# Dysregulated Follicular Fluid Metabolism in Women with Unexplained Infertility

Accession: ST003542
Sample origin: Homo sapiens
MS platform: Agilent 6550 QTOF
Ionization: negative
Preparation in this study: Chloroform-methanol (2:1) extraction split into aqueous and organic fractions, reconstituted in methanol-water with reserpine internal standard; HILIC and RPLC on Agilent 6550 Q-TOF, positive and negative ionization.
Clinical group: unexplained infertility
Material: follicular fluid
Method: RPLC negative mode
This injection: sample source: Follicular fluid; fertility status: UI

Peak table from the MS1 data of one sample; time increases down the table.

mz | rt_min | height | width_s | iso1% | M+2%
354.9875 | 10.17 | 2.8e3 | 80 | - | -
452.9936 | 10.17 | 2.7e3 | 95 | - | -
318.9901 | 10.17 | 2.7e3 | 128 | - | -
474.9972 | 10.17 | 2.7e3 | 102 | - | -
236.9899 | 10.17 | 2.6e3 | 69 | - | -
272.9919 | 10.17 | 2.5e3 | 52 | - | -
214.9906 | 10.17 | 2.4e3 | 47 | - | -
386.9943 | 10.17 | 2.4e3 | 48 | - | -
865.0111 | 10.17 | 2.3e3 | 16 | - | -
857.0111 | 10.17 | 2.3e3 | 26 | - | -
426.9952 | 10.17 | 2.2e3 | 63 | - | -
242.9833 | 10.23 | 4.4e3 | 114 | - | -
228.9866 | 10.23 | 3.9e3 | 107 | - | -
480.9999 | 10.23 | 3.7e3 | 70 | - | -
348.9909 | 10.23 | 3.4e3 | 114 | - | -
542.8392 | 10.23 | 3.4e3 | 19 | - | -
398.9947 | 10.23 | 3.2e3 | 110 | - | -
380.9926 | 10.23 | 3.1e3 | 107 | - | -
280.9875 | 10.23 | 3.0e3 | 48 | - | -
298.9888 | 10.23 | 3.0e3 | 68 | - | -
472.9959 | 10.23 | 2.9e3 | 86 | - | -
612.3708 | 10.23 | 2.8e3 | 13 | - | -
278.9866 | 10.23 | 2.8e3 | 32 | - | -
230.9988 | 10.23 | 2.5e3 | 35 | - | -
154.9892 | 10.23 | 2.4e3 | 41 | - | -
571.0043 | 10.23 | 2.4e3 | 78 | - | -
482.9960 | 10.23 | 2.4e3 | 60 | - | -
376.9903 | 10.23 | 2.4e3 | 48 | - | -
528.9997 | 10.23 | 2.3e3 | 55 | - | -
382.9946 | 10.23 | 2.3e3 | 128 | - | -
470.9953 | 10.23 | 2.3e3 | 85 | - | -
464.9983 | 10.23 | 2.2e3 | 60 | - | -
613.4937 | 10.29 | 5.4e3 | 20 | - | -
465.3851 | 10.29 | 5.2e3 | 16 | - | -
608.4438 | 10.29 | 4.2e3 | 23 | - | -
204.9863 | 10.29 | 4.2e3 | 114 | - | -
192.9861 | 10.29 | 4.1e3 | 96 | - | -
180.9864 | 10.29 | 3.8e3 | 100 | - | -
340.9909 | 10.29 | 3.4e3 | 110 | - | -
298.9909 | 10.29 | 3.2e3 | 96 | - | -
464.3737 | 10.29 | 3.0e3 | 13 | - | -
230.9840 | 10.29 | 2.9e3 | 70 | - | -
292.9823 | 10.29 | 2.9e3 | 335 | - | -
403.2560 | 10.29 | 2.9e3 | 17 | - | -
330.9885 | 10.29 | 2.9e3 | 93 | - | -
552.3049 | 10.29 | 2.9e3 | 20 | - | -
170.9845 | 10.29 | 2.9e3 | 96 | - | -
246.9942 | 10.29 | 2.7e3 | 89 | - | -
290.9825 | 10.29 | 2.7e3 | 133 | - | -
364.9914 | 10.29 | 2.7e3 | 66 | - | -
460.9957 | 10.29 | 2.7e3 | 96 | - | -
350.9947 | 10.29 | 2.7e3 | 102 | - | -
394.9950 | 10.29 | 2.6e3 | 96 | - | -
505.0001 | 10.29 | 2.6e3 | 59 | - | -
446.9948 | 10.29 | 2.5e3 | 53 | - | -
569.0018 | 10.29 | 2.5e3 | 46 | - | -
402.9914 | 10.29 | 2.5e3 | 86 | - | -
352.9868 | 10.29 | 2.4e3 | 46 | - | -
538.9991 | 10.29 | 2.2e3 | 59 | - | -
381.3318 | 10.33 | 5.0e3 | 27 | - | -
598.3929 | 10.33 | 4.7e3 | 24 | - | -
629.4450 | 10.33 | 4.2e3 | 20 | - | -
606.4055 | 10.33 | 3.8e3 | 28 | - | -
264.9874 | 10.33 | 3.4e3 | 100 | - | -
286.9904 | 10.33 | 3.2e3 | 74 | - | -
595.0036 | 10.33 | 3.1e3 | 133 | - | -
629.3802 | 10.33 | 3.1e3 | 17 | - | -
368.9921 | 10.33 | 3.1e3 | 110 | - | -
336.9907 | 10.33 | 3.0e3 | 121 | - | -
412.9955 | 10.33 | 3.0e3 | 114 | - | -
454.9965 | 10.33 | 3.0e3 | 99 | - | -
290.9881 | 10.33 | 2.9e3 | 31 | - | -
198.8039 | 10.33 | 2.8e3 | 26 | - | -
540.9994 | 10.33 | 2.8e3 | 53 | - | -
300.9910 | 10.33 | 2.7e3 | 29 | - | -
456.9948 | 10.33 | 2.7e3 | 103 | - | -
158.8428 | 10.33 | 2.6e3 | 31 | - | -
360.9916 | 10.33 | 2.5e3 | 102 | - | -
527.0009 | 10.33 | 2.5e3 | 88 | - | -
444.9939 | 10.33 | 2.5e3 | 13 | - | -
438.9872 | 10.33 | 2.4e3 | 35 | - | -
268.9924 | 10.33 | 2.3e3 | 51 | - | -
653.4389 | 10.39 | 5.4e3 | 20 | - | -
675.4242 | 10.39 | 3.5e3 | 13 | - | -
627.4228 | 10.39 | 2.9e3 | 14 | - | -
308.9915 | 10.39 | 2.8e3 | 73 | - | -
328.9883 | 10.39 | 2.6e3 | 37 | - | -
218.9842 | 10.39 | 2.4e3 | 52 | - | -
616.9998 | 10.39 | 2.2e3 | 32 | - | -
547.0002 | 10.39 | 2.2e3 | 50 | - | -
681.4624 | 10.45 | 4.3e3 | 28 | - | -
322.9935 | 10.45 | 2.9e3 | 41 | - | -
683.4588 | 10.45 | 2.6e3 | 18 | - | -
332.9912 | 10.45 | 2.5e3 | 49 | - | -
436.9945 | 10.45 | 2.5e3 | 110 | - | -
627.5078 | 10.50 | 5.2e3 | 25 | - | -
481.4174 | 10.50 | 4.9e3 | 24 | - | -
563.4569 | 10.50 | 4.5e3 | 14 | - | -
453.4219 | 10.50 | 4.1e3 | 15 | - | -
254.9831 | 10.50 | 3.9e3 | 305 | - | -
663.4632 | 10.50 | 3.9e3 | 21 | - | -
302.9855 | 10.50 | 3.0e3 | 121 | - | -
673.0036 | 10.50 | 2.0e3 | 54 | - | -
651.5064 | 10.57 | 5.8e3 | 29 | 41 | -
218.0265 | 10.57 | 4.3e3 | 38 | - | -
691.4908 | 10.57 | 3.8e3 | 25 | - | -
653.5240 | 10.57 | 3.8e3 | 22 | - | -
262.0330 | 10.57 | 3.0e3 | 14 | - | -
516.9924 | 10.57 | 2.7e3 | 52 | - | -
579.0001 | 10.57 | 2.5e3 | 35 | - | -
312.9930 | 10.57 | 2.1e3 | 22 | - | -
649.0045 | 10.57 | 1.9e3 | 26 | - | -
507.4326 | 10.64 | 5.4e3 | 22 | - | -
657.4845 | 10.64 | 5.4e3 | 25 | 42 | -
144.8664 | 10.64 | 4.2e3 | 40 | - | -
219.0227 | 10.64 | 3.8e3 | 18 | - | -
643.4611 | 10.64 | 3.4e3 | 19 | - | -
487.3723 | 10.64 | 3.0e3 | 18 | - | -
365.3359 | 10.64 | 3.0e3 | 18 | - | -
334.9901 | 10.64 | 2.9e3 | 128 | - | -
396.9923 | 10.64 | 2.9e3 | 62 | - | -
906.6023 | 10.64 | 2.8e3 | 15 | - | -
244.9806 | 10.64 | 2.6e3 | 19 | - | -
154.8951 | 10.64 | 2.6e3 | 36 | - | -
300.9937 | 10.64 | 2.5e3 | 22 | - | -
624.4096 | 10.64 | 2.5e3 | 25 | - | -
232.9819 | 10.64 | 2.5e3 | 85 | - | -
484.9934 | 10.64 | 2.5e3 | 26 | - | -
483.2859 | 10.64 | 2.2e3 | 14 | - | -
585.0006 | 10.64 | 2.2e3 | 33 | - | -
370.9908 | 10.64 | 2.1e3 | 69 | - | -
689.0064 | 10.64 | 1.9e3 | 32 | - | -
146.8632 | 10.69 | 4.3e3 | 40 | - | -
509.4491 | 10.69 | 4.1e3 | 19 | - | -
386.9899 | 10.69 | 2.6e3 | 44 | - | -
444.9990 | 10.69 | 2.0e3 | 26 | - | -
372.9950 | 10.69 | 2.0e3 | 51 | - | -
695.4819 | 10.75 | 3.2e3 | 22 | - | -
451.3182 | 10.81 | 5.1e3 | 25 | - | -
813.5304 | 10.81 | 2.9e3 | 14 | - | -
164.9232 | 10.81 | 2.6e3 | 54 | - | -
787.5084 | 10.81 | 2.4e3 | 21 | - | -
808.5153 | 10.81 | 2.2e3 | 14 | - | -
798.5121 | 10.89 | 4.5e3 | 14 | - | -
693.4778 | 10.89 | 4.1e3 | 15 | - | -
799.5256 | 10.89 | 4.0e3 | 18 | - | -
483.2800 | 10.89 | 3.0e3 | 18 | - | -
779.5331 | 10.94 | 4.8e3 | 17 | - | -
815.5254 | 10.94 | 4.8e3 | 21 | - | -
759.5524 | 10.94 | 3.5e3 | 28 | - | -
622.4853 | 10.94 | 3.3e3 | 15 | - | -
781.5418 | 10.94 | 2.7e3 | 21 | - | -
624.4945 | 10.94 | 2.0e3 | 13 | - | -
627.4681 | 10.99 | 5.6e3 | 21 | 49 | -
651.4675 | 10.99 | 4.9e3 | 13 | - | -
479.3128 | 10.99 | 4.7e3 | 24 | - | -
474.3552 | 10.99 | 2.9e3 | 17 | - | -
703.5028 | 11.05 | 5.0e3 | 21 | 50 | -
654.5479 | 11.05 | 4.1e3 | 20 | - | -
679.5060 | 11.05 | 3.7e3 | 20 | - | -
713.5446 | 11.05 | 3.5e3 | 36 | - | -
716.5819 | 11.05 | 3.4e3 | 17 | - | -
760.5144 | 11.05 | 3.2e3 | 40 | - | -
491.3136 | 11.05 | 2.8e3 | 17 | - | -
495.3097 | 11.05 | 2.7e3 | 13 | - | -
661.4298 | 11.05 | 2.4e3 | 13 | - | -
537.0040 | 11.05 | 1.2e3 | 34 | - | -
629.5468 | 11.10 | 5.8e3 | 17 | - | -
715.5641 | 11.10 | 2.4e3 | 54 | - | -
674.5752 | 11.10 | 2.2e3 | 14 | - | -
861.6276 | 11.10 | 2.0e3 | 13 | - | -
507.3431 | 11.17 | 5.8e3 | 18 | - | -
658.5638 | 11.17 | 5.0e3 | 14 | - | -
656.5002 | 11.17 | 4.9e3 | 18 | - | -
690.4993 | 11.17 | 3.9e3 | 28 | 47 | -
894.5408 | 11.17 | 1.5e3 | 20 | - | -
862.6356 | 11.23 | 3.9e3 | 17 | 55 | 65
507.3772 | 11.23 | 3.4e3 | 15 | - | -
856.6724 | 11.23 | 3.2e3 | 15 | - | -
876.5612 | 11.23 | 3.1e3 | 45 | 56 | -
789.5245 | 11.28 | 4.7e3 | 33 | - | -
771.6266 | 11.28 | 3.3e3 | 17 | 60 | -
799.5453 | 11.28 | 3.0e3 | 33 | - | -
867.5319 | 11.28 | 2.9e3 | 20 | - | -
728.6202 | 11.28 | 1.8e3 | 20 | - | -
806.6667 | 11.36 | 3.6e3 | 20 | - | -
613.5576 | 11.36 | 3.2e3 | 17 | - | -
782.5921 | 11.36 | 2.6e3 | 20 | - | -
607.0096 | 11.36 | 1.1e3 | 31 | - | -
786.5508 | 11.43 | 5.1e3 | 41 | 55 | -
808.6796 | 11.43 | 4.8e3 | 17 | - | -
784.5360 | 11.43 | 2.2e3 | 29 | 46 | -
899.5551 | 11.50 | 3.2e3 | 30 | 61 | -
780.5531 | 11.57 | 4.1e3 | 34 | - | -
293.1716 | 11.57 | 1.2e3 | 20 | - | -
892.7709 | 11.65 | 5.2e3 | 17 | - | -
916.7743 | 11.65 | 4.9e3 | 17 | - | -
730.5636 | 11.65 | 2.0e3 | 30 | - | -
762.5540 | 11.65 | 1.3e3 | 17 | - | -
378.9929 | 11.65 | 1.3e3 | 22 | - | -
